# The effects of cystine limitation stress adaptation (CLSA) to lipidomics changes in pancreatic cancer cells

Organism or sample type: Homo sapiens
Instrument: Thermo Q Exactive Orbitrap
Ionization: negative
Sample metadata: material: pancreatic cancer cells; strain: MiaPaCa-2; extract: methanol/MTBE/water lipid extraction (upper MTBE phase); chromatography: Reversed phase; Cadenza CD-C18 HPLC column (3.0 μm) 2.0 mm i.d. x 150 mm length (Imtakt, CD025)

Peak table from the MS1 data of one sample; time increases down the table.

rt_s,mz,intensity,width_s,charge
438,265.9508,4.7e4,89,-
441,154.9752,4.7e5,117,-
441,433.2601,1.5e5,26,-
441,445.1336,5.1e4,26,-
441,156.9973,5.0e4,23,-
441,211.0618,4.9e4,40,-
443,256.9554,6.1e4,13,-
443,555.2676,5.3e4,59,-
443,423.0078,4.8e4,43,-
445,450.1623,6.1e4,53,-
445,299.2595,6.0e4,40,-
445,179.0358,4.9e4,31,-
445,621.2789,4.7e4,36,-
445,480.2084,4.7e4,31,-
447,344.2447,3.8e5,19,1
447,329.2491,2.8e5,17,1
447,390.2503,1.2e5,15,-
447,563.2725,5.6e4,25,-
447,319.0392,5.3e4,15,-
447,531.2072,4.9e4,50,-
449,394.9764,1.1e5,12,-
449,419.3021,8.5e4,12,-
451,531.2447,8.0e4,32,-
451,155.0360,6.3e4,30,-
451,491.2502,6.2e4,20,-
451,168.9901,5.9e4,94,-
451,287.2230,5.8e4,26,-
451,424.1829,5.7e4,18,-
451,221.0672,5.4e4,63,-
451,577.2515,5.4e4,15,-
451,327.1088,5.4e4,12,-
453,365.2470,5.2e5,18,1
453,392.2660,2.6e5,20,-
453,403.2677,2.2e5,16,-
453,337.0296,9.6e4,16,-
453,535.2397,9.4e4,32,-
453,232.9449,8.3e4,14,-
453,174.0860,7.7e4,17,-
453,444.9733,6.9e4,25,-
453,451.0396,6.5e4,33,-
453,438.1623,6.5e4,9,-
453,248.0859,6.3e4,38,-
453,371.0151,5.5e4,10,-
455,443.2632,2.3e5,16,-
455,480.3101,9.9e4,14,-
455,231.0513,9.8e4,29,-
455,429.1771,9.1e4,12,-
455,475.3282,8.0e4,12,-
455,279.1089,7.6e4,26,-
455,566.2477,6.7e4,15,-
455,449.1670,5.9e4,35,-
457,451.3072,1.5e5,18,-
457,387.0268,9.8e4,32,-
457,459.2241,8.4e4,30,-
457,593.2830,6.8e4,12,-
457,332.1439,5.7e4,30,-
461,297.2438,2.3e5,26,1
461,465.2349,1.4e5,14,-
461,205.0724,1.1e5,33,-
461,306.2079,9.3e4,11,-
461,341.0047,8.9e4,28,-
461,378.9191,7.7e4,16,-
461,202.0810,7.5e4,54,-
461,263.0773,7.1e4,63,-
461,379.0611,5.7e4,17,-
463,159.9765,3.8e5,16,-
463,474.1931,1.8e5,16,-
463,189.9324,1.3e5,20,-
463,156.9819,1.2e5,16,-
463,481.3502,1.1e5,11,-
463,260.9164,9.1e4,54,-
463,145.9246,6.5e4,11,-
463,437.0236,6.4e4,57,-
463,417.1398,6.0e4,32,-
463,299.9195,5.9e4,49,-
465,189.9219,9.2e4,45,-
465,391.0019,7.6e4,14,-
465,469.0301,7.3e4,58,-
465,472.8827,6.8e4,28,-
465,249.0983,6.4e4,14,-
465,256.9554,5.0e4,44,-
465,575.2725,4.9e4,43,-
467,392.1564,1.3e5,82,-
467,178.9786,1.2e5,71,-
467,223.0205,1.0e5,64,-
467,144.0676,9.0e4,23,-
467,150.0569,7.5e4,38,-
467,241.9967,7.0e4,39,-
467,522.2205,6.8e4,22,-
467,323.1352,5.7e4,108,-
469,480.3465,3.1e5,24,-
469,152.9795,1.5e5,364,-
469,279.2332,1.1e5,16,-
469,410.1675,7.9e4,35,-
469,190.0154,7.4e4,23,-
469,325.2389,6.5e4,14,-
471,469.2789,3.4e5,18,1
471,503.2136,1.4e5,12,-
471,291.1088,1.0e5,26,-
471,230.9866,1.0e5,57,-
471,501.3438,9.7e4,18,-
471,275.1502,7.0e4,26,-
471,451.2190,6.6e4,76,-
471,419.0331,5.3e4,33,-
474,174.0497,8.4e4,66,-
474,459.1876,8.2e4,60,-
474,194.0829,7.0e4,59,-
477,594.3790,1.8e5,20,1
477,257.1398,1.4e5,191,-
477,287.1503,1.1e5,42,-
477,445.2087,9.7e4,37,-
477,319.1040,8.9e4,47,-
477,331.1038,8.6e4,43,-
477,500.2089,8.0e4,25,-
477,423.0081,7.1e4,46,-
477,159.0083,5.8e4,81,-
479,393.2595,2.5e5,20,-
479,429.2837,2.3e5,20,1
479,305.0234,8.6e4,53,-
479,258.9161,8.5e4,24,-
479,463.1827,8.2e4,44,-
479,435.2243,8.2e4,25,-
479,480.2092,8.0e4,25,-
479,387.1294,7.9e4,18,-
479,406.1360,7.1e4,36,-
480,291.1452,1.0e5,74,-
480,498.2198,9.3e4,20,-
480,277.0931,8.7e4,41,-
480,254.9393,8.6e4,43,-
480,363.1303,8.5e4,17,-
480,503.2503,8.4e4,45,-
480,533.2606,8.3e4,38,-
480,357.1188,6.9e4,13,-
480,191.0145,6.8e4,43,-
480,165.0565,6.5e4,47,-
484,277.1296,9.6e4,21,-
484,362.1545,7.3e4,43,-
484,450.1984,7.0e4,25,-
484,561.2570,6.8e4,58,-
484,358.9956,6.0e4,24,-
484,246.1066,5.7e4,36,-
485,329.1246,1.3e5,108,-
485,423.1879,1.0e5,48,-
485,635.2938,8.7e4,27,-
485,255.0265,8.5e4,41,-
485,420.1969,7.9e4,31,-
485,417.2138,7.9e4,24,-
485,349.1873,7.9e4,24,-
485,489.2346,7.8e4,52,-
485,405.2138,7.6e4,47,-
485,307.0025,6.5e4,26,-
488,454.1935,1.2e5,16,-
488,301.0932,1.2e5,35,-
488,465.2348,1.0e5,23,-
488,517.2293,9.1e4,20,-
488,461.2397,8.8e4,48,-
488,365.1822,8.7e4,67,-
488,248.0859,8.4e4,10,-
488,151.0410,6.2e4,17,-
488,485.0016,6.0e4,31,-
488,357.1924,5.9e4,33,-
488,159.0307,5.9e4,45,-
488,501.1971,5.9e4,36,-
488,228.0284,5.7e4,34,-
488,341.1610,5.7e4,38,-
490,190.9292,3.4e5,76,-
490,405.2653,1.7e5,20,1
490,667.5352,1.5e5,16,-
490,220.9686,1.2e5,92,-
490,510.2202,1.1e5,75,-
490,146.9396,1.0e5,19,-
490,253.1448,1.0e5,94,-
490,167.0722,9.5e4,48,-
490,189.0412,9.5e4,54,-
490,364.1254,9.0e4,38,-
490,260.1222,8.5e4,35,-
490,526.2145,8.4e4,28,-
490,327.1452,8.2e4,30,-
490,464.1778,7.7e4,18,-
490,186.0861,6.9e4,70,-
490,401.1455,6.7e4,19,-
490,346.1595,6.4e4,62,-
490,563.2724,6.2e4,26,-
494,365.2471,3.3e5,16,1
494,156.9817,2.2e5,13,-
494,274.1015,1.1e5,53,-
494,519.2448,1.1e5,97,-
494,216.0963,9.4e4,17,-
494,225.0774,8.9e4,34,-
494,496.2042,8.2e4,30,-
494,415.1979,8.0e4,35,-
494,579.2671,7.0e4,46,-
494,443.2637,6.3e4,14,-
494,199.1347,6.1e4,56,-
494,315.1817,5.8e4,19,-
494,313.1661,5.8e4,24,-
494,440.1779,5.5e4,37,-
496,159.9765,4.6e5,17,-
496,403.2679,1.8e5,19,-
496,428.1881,1.4e5,12,-
496,437.2036,1.3e5,51,-
496,321.1559,1.2e5,75,-
496,253.1084,1.1e5,27,-
496,421.1722,1.1e5,26,-
496,443.3021,9.1e4,21,-
496,276.9920,9.1e4,36,-
496,549.1647,9.1e4,16,-
496,396.1517,8.2e4,42,-
496,494.2250,8.0e4,14,-
496,371.1717,7.3e4,46,-
496,402.2719,6.9e4,16,-
496,497.2242,6.4e4,21,-
496,579.3039,6.2e4,39,-
496,609.2794,5.9e4,37,-
496,154.0155,5.6e4,26,-
496,495.2451,5.4e4,14,-
498,145.9246,1.2e5,21,-
498,153.0203,7.5e4,26,-
498,505.2659,7.2e4,37,-
498,141.0568,7.1e4,39,-
498,285.1710,6.5e4,22,-
498,269.1394,6.1e4,22,-
498,153.0566,6.0e4,30,-
501,313.2388,4.0e5,21,1
501,180.9902,1.0e5,24,-
501,482.1884,9.3e4,52,-
501,473.2035,8.1e4,17,-
501,387.2030,7.9e4,30,-
501,369.0359,6.4e4,21,-
501,299.1868,6.2e4,25,-
501,417.1397,6.0e4,24,-
501,395.1931,6.0e4,49,-
501,443.1931,5.9e4,48,-
501,455.0146,5.6e4,48,-
501,391.2892,5.5e4,47,-
502,307.1402,1.1e5,60,-
502,465.1984,1.1e5,30,-
502,385.1507,7.7e4,23,-
502,591.2672,6.6e4,64,-
502,274.1379,5.8e4,64,-
502,265.9507,5.7e4,19,-
505,492.2098,6.4e4,17,-
505,242.1766,5.4e4,25,-
507,393.2594,6.9e4,17,-
507,551.2338,5.9e4,15,-
509,418.2817,2.7e5,21,1
509,391.2628,2.2e5,21,-
509,548.2968,9.5e4,15,-
509,429.2836,9.4e4,17,-
509,213.0388,8.8e4,55,-
509,422.1673,6.8e4,21,-
509,531.2443,6.3e4,17,-
509,531.2078,5.8e4,55,-
509,241.0334,5.6e4,15,-
509,335.1716,5.5e4,43,-
509,241.1813,4.8e4,15,-
511,506.3256,9.0e4,21,-
511,429.1386,8.6e4,22,-
511,469.2791,7.4e4,17,-
511,257.1761,6.3e4,53,-
511,424.1828,6.2e4,35,-
511,563.2358,6.2e4,19,-
511,461.1662,6.2e4,24,-
513,233.0670,6.5e4,15,-
513,393.1407,5.1e4,19,-
513,271.0011,5.0e4,13,-
513,471.1867,4.8e4,24,-
515,451.1824,1.0e5,26,-
515,507.2451,6.6e4,11,-
515,328.9040,6.5e4,79,-
515,451.2191,5.8e4,13,-
515,509.2605,5.2e4,26,-
515,323.0907,5.0e4,26,-
515,339.0090,5.0e4,54,-
515,306.1280,4.9e4,13,-
518,427.3072,1.9e5,19,-
518,275.0773,8.5e4,19,-
518,575.2723,7.3e4,9,-
518,505.1921,7.0e4,88,-
518,577.2516,6.1e4,52,-
518,399.1278,5.9e4,14,-
518,376.1704,5.6e4,18,-
518,515.2134,5.6e4,26,-
518,271.1552,5.4e4,65,-
518,287.2230,5.4e4,13,-
518,449.2398,5.3e4,41,-
518,381.1773,4.7e4,69,-
520,326.9040,7.3e4,39,-
520,247.1189,6.7e4,24,-
520,333.0184,5.2e4,15,-
520,434.1671,4.7e4,55,-
522,386.1409,1.8e5,15,-
522,457.3176,1.5e5,19,1
522,427.2859,8.1e4,19,-
522,150.0569,6.0e4,29,-
524,162.0206,5.6e4,13,-
524,301.0118,4.8e4,18,-
527,355.2648,1.0e5,18,-
527,228.0284,6.4e4,9,-
527,160.9754,5.9e4,17,-
527,274.9960,5.4e4,45,-
527,505.1383,4.7e4,21,-
529,189.9323,1.2e5,70,-
529,448.1826,5.2e4,19,-
531,207.9317,1.6e5,7,-
531,145.9245,8.3e4,84,-
531,477.2862,6.3e4,21,-
531,303.9139,5.1e4,19,-
531,351.1666,4.8e4,19,-
534,349.2423,3.3e5,21,1
534,344.2447,6.3e4,14,-
534,391.2527,6.2e4,12,-
534,281.0256,5.3e4,12,-
534,595.2981,5.2e4,8,-
536,480.2091,6.2e4,14,-
536,190.0153,6.2e4,35,-
538,327.2545,1.1e5,18,-
538,256.9554,6.1e4,12,-
538,297.1346,5.8e4,16,-
538,424.1465,5.1e4,42,-
538,327.1086,4.8e4,18,-
538,242.1766,4.7e4,25,-
541,379.1978,5.2e4,23,-
541,227.0544,5.1e4,22,-
541,357.1192,4.6e4,34,-
545,201.1503,4.7e4,10,-
547,494.2246,7.5e4,20,-
547,297.9593,5.3e4,39,-
548,154.9752,4.3e5,60,-
548,431.1554,9.7e4,103,-
548,341.1243,6.1e4,29,-
548,561.2190,5.9e4,18,-
548,495.2452,5.3e4,25,-
550,174.0860,6.0e4,64,-
550,289.0118,5.1e4,25,-
550,183.1034,4.9e4,33,-
550,389.1073,4.7e4,52,-
553,299.2594,3.1e5,18,1
553,385.2965,7.0e4,11,-
553,427.3072,5.8e4,15,-
553,470.1885,4.9e4,10,-
555,311.2231,6.4e4,18,-
555,151.0410,6.4e4,46,-
555,563.2725,5.6e4,28,-
555,424.1829,4.8e4,18,-
555,497.2239,4.7e4,31,-
556,551.2708,7.6e4,27,-
556,241.9968,6.4e4,15,-
556,545.2231,5.5e4,22,-
556,241.1813,5.4e4,75,-
556,176.8441,5.0e4,50,-
556,269.1760,4.8e4,33,-
559,471.3333,6.8e4,21,-
559,449.1665,5.6e4,77,-
561,189.9219,1.3e5,45,-
561,459.1492,9.0e4,125,-
561,160.9364,5.5e4,14,-
563,315.1817,5.5e4,31,-
563,487.2186,5.4e4,56,-
563,199.1347,5.0e4,16,-
563,257.0059,4.9e4,77,-
567,450.1622,5.8e4,49,-
567,301.0121,4.8e4,20,-
569,362.1547,5.4e4,49,-
569,322.1147,5.0e4,26,-
569,609.2794,4.7e4,56,-
571,503.1753,8.4e4,73,-
571,221.0672,5.2e4,30,-
571,485.3488,5.0e4,13,-
571,470.1887,4.8e4,10,-
574,333.9385,6.3e4,13,-
574,297.9592,5.7e4,17,-
574,378.9189,4.8e4,28,-
578,361.2389,3.6e5,18,1
578,946.3566,1.5e5,21,1
578,343.1766,6.2e4,7,-
578,333.0184,5.3e4,45,-
578,233.0671,5.1e4,8,-
578,535.2759,4.8e4,34,-
580,242.1765,7.6e4,16,-
580,967.1679,6.9e4,16,-
580,211.1345,5.7e4,32,-
580,423.0079,5.5e4,21,-
580,293.1244,4.9e4,30,-
580,519.0270,4.8e4,18,-
583,212.9998,8.3e4,34,-
583,287.2230,5.8e4,44,-
584,351.0089,6.0e4,41,-
584,445.1336,6.0e4,54,-
584,579.3039,5.5e4,30,-
584,447.0279,4.7e4,23,-
587,232.9321,6.0e4,21,-
589,554.3847,3.4e5,15,1
589,443.1545,7.3e4,93,-
589,371.0966,7.0e4,17,-
589,195.0669,5.3e4,31,-
589,247.0012,5.0e4,21,-
589,440.1780,4.8e4,55,-
589,297.1347,4.8e4,29,-
591,154.9752,3.8e5,106,-
